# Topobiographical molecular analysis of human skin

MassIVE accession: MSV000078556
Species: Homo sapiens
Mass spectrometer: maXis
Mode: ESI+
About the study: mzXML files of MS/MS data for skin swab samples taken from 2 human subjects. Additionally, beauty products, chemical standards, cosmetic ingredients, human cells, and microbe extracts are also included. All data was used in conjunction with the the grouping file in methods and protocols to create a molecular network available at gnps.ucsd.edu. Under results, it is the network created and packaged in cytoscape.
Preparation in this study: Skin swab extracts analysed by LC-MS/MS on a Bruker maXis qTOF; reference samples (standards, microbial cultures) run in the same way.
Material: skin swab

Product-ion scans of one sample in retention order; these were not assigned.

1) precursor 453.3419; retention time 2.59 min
[
96.0786: 3.1
114.0905: 11.4
209.1640: 5.8
226.1900: 3.2
227.1705: 3.6
348.1445: 3.1
435.3308: 16.5
436.3309: 5.4
451.1708: 3.9
453.3419: 100.0
]

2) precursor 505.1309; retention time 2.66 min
[
165.0855: 9.6
175.0956: 9.2
192.9609: 9.9
195.1017: 9.6
265.1378: 11.0
323.1851: 9.9
390.1202: 9.6
503.2999: 10.6
503.3246: 14.9
505.1290: 100.0
]

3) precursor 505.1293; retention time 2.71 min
[
133.0841: 14.0
133.1029: 14.0
135.0784: 14.3
137.0920: 13.6
177.1046: 12.2
191.1419: 29.7
209.1498: 40.6
309.1901: 11.5
503.1730: 14.7
505.1330: 100.0
]

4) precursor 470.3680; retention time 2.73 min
[
113.1069: 13.1
114.0905: 12.7
151.0404: 5.6
209.1630: 14.2
226.1903: 10.4
247.0524: 8.3
435.3332: 6.8
453.3408: 100.0
454.3434: 32.0
455.3478: 6.5
]

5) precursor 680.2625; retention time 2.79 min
[
181.0485: 9.2
243.0882: 7.7
337.1008: 47.8
338.1090: 18.8
365.1316: 100.0
366.1353: 21.8
368.1382: 11.6
369.2119: 9.4
509.1284: 9.7
528.1988: 7.9
]

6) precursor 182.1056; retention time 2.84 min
[
101.0960: 2.7
107.0693: 11.4
125.0574: 2.1
145.1207: 3.6
147.0682: 2.1
159.9673: 3.2
163.1320: 100.0
164.1349: 10.5
165.1307: 2.7
182.1050: 19.5
]

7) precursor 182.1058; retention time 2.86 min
[
107.0703: 11.4
123.0077: 4.3
154.0719: 3.1
159.9694: 2.4
163.0305: 2.2
163.1319: 100.0
164.1350: 10.9
165.0873: 2.9
165.1377: 4.2
182.1055: 15.6
]

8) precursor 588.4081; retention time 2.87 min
[
119.0505: 2.9
126.0241: 2.8
223.0634: 2.9
225.1199: 2.8
285.1324: 3.4
348.0872: 3.1
517.3622: 3.0
570.3875: 5.4
571.4093: 4.6
588.4085: 100.0
]

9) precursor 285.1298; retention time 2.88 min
[
114.0904: 32.9
115.0960: 9.0
125.0958: 14.6
139.1091: 8.7
155.1050: 9.6
177.1669: 8.4
182.1076: 9.3
209.1665: 10.6
228.1566: 10.9
285.1294: 100.0
]

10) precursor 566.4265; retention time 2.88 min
[
113.1044: 9.6
114.0890: 18.5
209.1635: 31.3
226.1897: 26.2
227.1732: 8.4
228.1611: 7.2
267.1574: 18.8
319.1015: 7.7
325.1974: 8.9
566.4266: 100.0
]

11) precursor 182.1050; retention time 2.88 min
[
101.0966: 2.1
107.0686: 9.3
110.0347: 2.1
121.1005: 2.3
141.9592: 2.1
163.1320: 100.0
164.1354: 3.4
165.1384: 2.0
180.0737: 2.2
182.1046: 22.6
]

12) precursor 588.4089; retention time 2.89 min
[
133.0851: 3.5
177.1107: 5.0
184.0817: 2.7
224.9828: 2.8
267.1621: 3.4
283.1184: 4.5
362.2495: 2.8
521.4720: 3.1
586.2208: 3.4
588.4078: 100.0
]

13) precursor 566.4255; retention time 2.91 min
[
114.0923: 22.9
209.1630: 28.5
226.1940: 11.0
227.1901: 10.2
245.1853: 10.4
267.1548: 11.6
321.1344: 11.0
340.2570: 11.0
366.1347: 9.6
566.4271: 100.0
]

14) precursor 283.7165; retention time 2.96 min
[
96.0807: 5.0
114.0896: 34.5
183.0989: 7.9
226.1908: 5.2
227.1698: 5.1
269.1383: 6.0
274.7104: 11.5
275.2084: 7.5
281.1351: 5.4
283.7164: 100.0
]

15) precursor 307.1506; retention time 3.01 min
[
147.0778: 6.6
179.0427: 7.1
212.0557: 7.1
221.1167: 6.1
229.1017: 6.4
245.0139: 6.4
249.1516: 6.4
280.1954: 6.1
305.1326: 9.0
307.1500: 100.0
]

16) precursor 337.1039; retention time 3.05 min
[
129.1274: 5.2
143.1001: 4.2
161.0942: 4.3
244.1184: 4.5
277.1525: 5.2
306.1211: 4.7
316.0797: 4.3
335.1413: 11.1
335.1786: 11.5
337.1030: 100.0
]

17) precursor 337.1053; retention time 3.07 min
[
106.0648: 3.6
209.1538: 3.7
211.1677: 3.9
251.1303: 3.7
252.0785: 3.6
271.2754: 3.7
287.1096: 3.7
335.1453: 5.8
335.1900: 7.0
337.1034: 100.0
]

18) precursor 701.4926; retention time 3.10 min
[
105.0386: 6.3
163.0762: 9.3
164.0763: 6.6
281.1981: 6.3
343.1529: 14.0
352.1047: 6.1
356.1303: 6.6
365.1337: 11.3
438.7447: 6.1
701.4902: 100.0
]

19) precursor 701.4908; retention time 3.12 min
[
163.0700: 5.0
181.0481: 3.8
209.1762: 3.0
233.0684: 3.1
308.1247: 3.0
320.1507: 3.0
510.6730: 3.3
519.1680: 3.0
683.5051: 3.0
701.4918: 100.0
]

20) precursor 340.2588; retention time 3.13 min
[
105.0336: 17.0
114.0893: 26.3
163.0750: 87.4
181.0482: 18.4
211.0923: 6.1
331.2501: 9.8
331.7525: 6.8
337.0939: 6.5
338.1057: 51.6
340.2579: 100.0
]

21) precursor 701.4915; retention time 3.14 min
[
163.0719: 18.2
261.0876: 6.4
337.1016: 9.3
343.1019: 9.6
423.9176: 6.4
440.6748: 6.1
457.2805: 7.6
574.5221: 6.1
671.1277: 6.1
701.4924: 100.0
]

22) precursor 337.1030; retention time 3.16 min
[
107.0829: 3.0
209.1158: 3.1
217.0646: 3.0
234.1030: 3.0
259.1349: 3.1
283.1531: 3.1
300.0365: 3.0
335.1473: 4.2
335.1811: 14.6
337.1026: 100.0
]

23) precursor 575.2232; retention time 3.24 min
[
139.0857: 3.2
155.0283: 3.2
159.0817: 3.2
229.1037: 3.2
233.0764: 14.3
305.1912: 3.2
365.1344: 100.0
365.1902: 4.5
366.1354: 21.1
367.1396: 5.1
]

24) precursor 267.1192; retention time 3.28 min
[
127.1134: 9.8
163.1101: 13.0
177.0795: 8.1
212.1194: 9.2
227.0383: 10.7
245.0410: 10.1
248.1672: 8.9
249.1096: 13.5
265.1419: 42.9
267.1191: 100.0
]

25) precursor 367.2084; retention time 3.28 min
[
221.1552: 2.8
251.1261: 16.6
309.1650: 6.6
315.1015: 2.8
333.2193: 2.8
349.2020: 3.9
353.9051: 2.7
365.1344: 100.0
365.1900: 10.3
367.2082: 29.2
]

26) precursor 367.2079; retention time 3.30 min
[
207.0939: 3.0
243.0990: 3.9
249.1422: 2.7
251.1245: 13.2
293.1347: 4.5
309.1656: 14.8
349.1986: 3.1
365.1342: 100.0
365.1908: 6.5
367.2072: 52.9
]

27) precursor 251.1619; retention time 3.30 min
[
139.0716: 6.6
191.1095: 7.4
208.0850: 7.9
209.0785: 8.2
228.9724: 7.9
233.1539: 11.0
235.0820: 7.7
249.1049: 11.2
249.1382: 10.5
251.1599: 100.0
]

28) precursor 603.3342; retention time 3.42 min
[
137.0532: 8.7
195.1127: 9.8
219.1257: 9.1
297.1644: 8.7
313.1598: 100.0
314.1669: 17.0
315.1650: 15.6
333.2047: 9.4
343.1060: 10.5
423.4634: 8.7
]

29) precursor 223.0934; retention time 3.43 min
[
105.0308: 10.8
177.0889: 11.7
189.0876: 8.9
202.0804: 6.5
204.0882: 6.5
207.1343: 10.5
216.0844: 6.5
216.1125: 6.5
221.1108: 6.9
223.0928: 100.0
]

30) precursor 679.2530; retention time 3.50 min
[
110.1077: 8.1
181.0465: 11.9
307.0820: 9.6
337.1024: 46.5
338.1103: 16.9
365.1350: 100.0
366.1382: 15.4
367.2257: 9.9
471.6510: 8.4
502.5555: 8.1
]

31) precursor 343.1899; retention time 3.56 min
[
105.0318: 42.9
163.0741: 100.0
164.0784: 17.0
169.0807: 8.2
187.1069: 7.4
209.1545: 9.4
273.1921: 12.0
291.2004: 10.6
307.1710: 8.6
309.1759: 8.4
]

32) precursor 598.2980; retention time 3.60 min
[
124.9983: 12.3
127.0753: 7.7
184.0725: 58.6
365.1326: 9.6
387.0518: 8.0
550.6533: 9.6
584.1698: 8.6
595.3446: 11.1
596.3372: 9.9
598.2969: 100.0
]

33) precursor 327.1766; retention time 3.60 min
[
107.0809: 14.4
125.0974: 10.8
167.1445: 10.1
219.0405: 12.2
265.2548: 11.2
285.2786: 27.7
286.2869: 18.0
308.0585: 12.6
325.1931: 14.4
327.1759: 100.0
]

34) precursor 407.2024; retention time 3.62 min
[
203.0908: 7.9
247.1160: 8.5
249.1150: 10.9
251.1218: 12.8
293.1384: 11.9
365.1338: 14.6
371.2003: 9.1
405.1812: 17.9
405.2343: 8.8
407.2024: 100.0
]

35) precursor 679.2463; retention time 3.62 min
[
143.1017: 10.5
335.1784: 11.8
337.1024: 55.9
338.1065: 17.0
341.1083: 9.5
349.1949: 9.5
365.1339: 100.0
365.1970: 18.0
366.1353: 26.5
564.1996: 10.1
]

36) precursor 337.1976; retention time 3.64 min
[
105.0707: 33.3
121.0676: 24.2
171.0988: 30.3
193.1183: 33.3
207.0973: 25.3
243.2029: 25.3
275.0739: 23.2
335.1759: 63.6
335.2189: 37.4
337.1959: 100.0
]

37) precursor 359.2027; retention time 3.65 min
[
105.0319: 27.8
125.0961: 5.9
137.0229: 4.5
143.1069: 4.1
163.0741: 100.0
164.0766: 11.3
229.1618: 3.8
300.0949: 4.5
307.1852: 5.7
341.1888: 4.3
]

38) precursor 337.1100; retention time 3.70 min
[
113.0625: 20.2
128.0632: 24.6
135.0773: 21.1
155.0579: 23.7
217.1202: 21.1
222.1437: 20.2
225.1556: 21.9
240.1655: 21.9
250.1347: 23.7
335.1809: 100.0
]

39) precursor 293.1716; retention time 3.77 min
[
123.0783: 5.0
144.0578: 4.5
151.0757: 7.1
175.1443: 4.3
187.0879: 4.7
193.1589: 5.9
209.1141: 12.3
235.1353: 4.3
276.1896: 4.3
293.1723: 100.0
]

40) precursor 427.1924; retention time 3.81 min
[
167.0326: 8.2
181.1241: 8.8
217.0821: 10.3
233.0746: 14.3
327.1357: 9.1
351.2040: 10.0
375.2137: 10.6
377.2343: 11.2
425.2150: 42.6
427.1910: 100.0
]

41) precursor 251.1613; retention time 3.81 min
[
98.0958: 9.5
105.0306: 16.1
107.0458: 9.9
189.0920: 9.9
227.1648: 10.7
229.0896: 11.6
233.1124: 11.6
233.1517: 9.9
249.1390: 10.3
251.1589: 100.0
]

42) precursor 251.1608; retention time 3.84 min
[
105.0319: 12.1
105.0701: 7.4
153.0935: 9.7
188.9635: 7.4
217.1202: 8.1
227.9506: 8.4
231.1175: 8.4
235.1658: 7.7
249.1423: 20.8
251.1624: 100.0
]

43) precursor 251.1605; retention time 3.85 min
[
105.0340: 18.3
108.0871: 8.7
113.0561: 11.2
191.1049: 9.5
209.1042: 9.1
232.0814: 12.5
233.1124: 9.1
235.1613: 10.4
249.1484: 15.4
251.1595: 100.0
]

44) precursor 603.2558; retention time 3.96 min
[
261.1084: 28.5
262.1107: 5.3
363.1734: 7.9
365.1345: 100.0
365.2103: 3.4
366.1371: 16.9
367.1389: 6.8
367.1990: 3.5
368.1383: 3.7
601.3266: 4.6
]

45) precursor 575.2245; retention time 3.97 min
[
178.9988: 6.8
261.1074: 32.4
262.1135: 9.8
297.1782: 5.0
333.1676: 4.8
337.1035: 100.0
338.1064: 31.1
339.1063: 10.0
358.0801: 10.0
365.1344: 5.8
]

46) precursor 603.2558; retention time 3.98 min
[
175.0772: 2.4
197.0058: 3.1
261.1090: 24.8
275.0708: 2.3
363.1783: 3.2
365.1357: 100.0
365.1955: 2.8
366.1367: 17.6
367.1456: 3.7
387.1436: 3.5
]

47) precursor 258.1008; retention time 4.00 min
[
105.0325: 41.6
106.0355: 7.0
117.0890: 4.3
163.0743: 100.0
164.0770: 13.2
217.0812: 4.0
225.1468: 4.8
239.1273: 43.1
240.1302: 6.9
258.0999: 15.5
]

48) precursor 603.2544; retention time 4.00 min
[
163.1126: 3.4
178.9975: 3.5
185.0594: 3.5
247.1910: 3.4
261.1082: 20.5
262.1124: 5.1
365.1340: 100.0
366.1383: 26.4
367.1342: 11.2
387.1518: 4.5
]

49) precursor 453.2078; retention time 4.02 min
[
261.1078: 90.9
262.1137: 21.0
267.1620: 15.1
358.1667: 12.8
393.2219: 21.5
425.1786: 12.8
433.2034: 24.7
434.2073: 17.3
451.2645: 58.0
453.2097: 100.0
]

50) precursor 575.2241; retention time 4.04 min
[
107.0843: 8.1
261.1079: 53.4
262.1113: 13.3
263.1702: 9.1
337.1028: 100.0
338.1093: 19.3
339.1050: 7.0
340.0689: 11.6
358.0760: 7.5
573.3617: 6.4
]

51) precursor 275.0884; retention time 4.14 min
[
127.0147: 7.4
138.0956: 6.5
153.1304: 6.7
169.1229: 6.0
171.0546: 6.0
217.0801: 6.7
231.1253: 10.3
259.1277: 6.7
263.1153: 6.2
275.0880: 100.0
]

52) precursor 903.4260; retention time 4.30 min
[
227.0559: 23.8
245.0672: 19.7
263.0817: 20.0
283.0830: 26.3
301.0934: 26.0
319.1050: 17.5
471.1879: 100.0
472.1914: 21.4
473.1977: 13.4
903.4236: 13.7
]

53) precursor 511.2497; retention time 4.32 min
[
225.1168: 11.9
237.0979: 13.9
283.1516: 11.5
363.2015: 14.3
368.2183: 11.5
386.2500: 11.9
387.2353: 13.5
508.2883: 14.7
509.2744: 14.7
511.2523: 100.0
]

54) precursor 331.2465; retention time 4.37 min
[
95.0868: 9.5
105.0323: 25.0
109.0628: 8.9
149.0586: 100.0
150.0616: 19.6
277.2116: 16.1
293.2105: 15.2
295.2267: 32.7
311.2192: 13.1
313.2301: 8.9
]

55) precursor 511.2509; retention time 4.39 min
[
121.1026: 9.9
124.0765: 7.6
143.1049: 10.4
205.1243: 10.2
281.1479: 6.6
473.2609: 7.9
477.2604: 6.6
495.3077: 7.4
509.2292: 8.4
511.2479: 100.0
]

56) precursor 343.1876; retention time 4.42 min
[
105.0321: 21.1
143.0106: 12.3
163.0744: 100.0
164.0792: 7.3
199.0707: 6.2
243.0968: 27.5
293.2109: 6.5
309.2028: 4.9
341.2747: 5.1
343.1848: 12.4
]

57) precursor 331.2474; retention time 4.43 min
[
105.0326: 32.7
139.0786: 10.9
139.1092: 17.8
149.0591: 100.0
155.1039: 13.5
185.1198: 11.5
203.1218: 12.6
279.1960: 11.5
293.2122: 14.9
295.2223: 19.5
]

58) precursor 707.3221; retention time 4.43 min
[
120.0918: 7.6
131.0844: 8.2
173.0652: 7.6
300.1466: 8.2
365.1335: 100.0
365.2269: 9.6
366.1428: 17.7
367.2117: 8.5
368.1381: 8.7
497.4739: 8.7
]

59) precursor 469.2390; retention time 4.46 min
[
123.0445: 13.7
131.0867: 7.8
137.1347: 9.7
221.1404: 8.4
236.1180: 7.8
261.1100: 12.2
366.1573: 8.1
367.1433: 7.8
467.2376: 8.4
469.2391: 100.0
]

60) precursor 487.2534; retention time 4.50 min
[
123.0797: 12.2
225.1148: 18.7
227.1270: 67.7
245.1359: 47.2
293.1702: 13.4
299.1446: 19.3
300.1559: 12.5
469.2416: 100.0
470.2493: 36.5
471.2484: 11.9
]
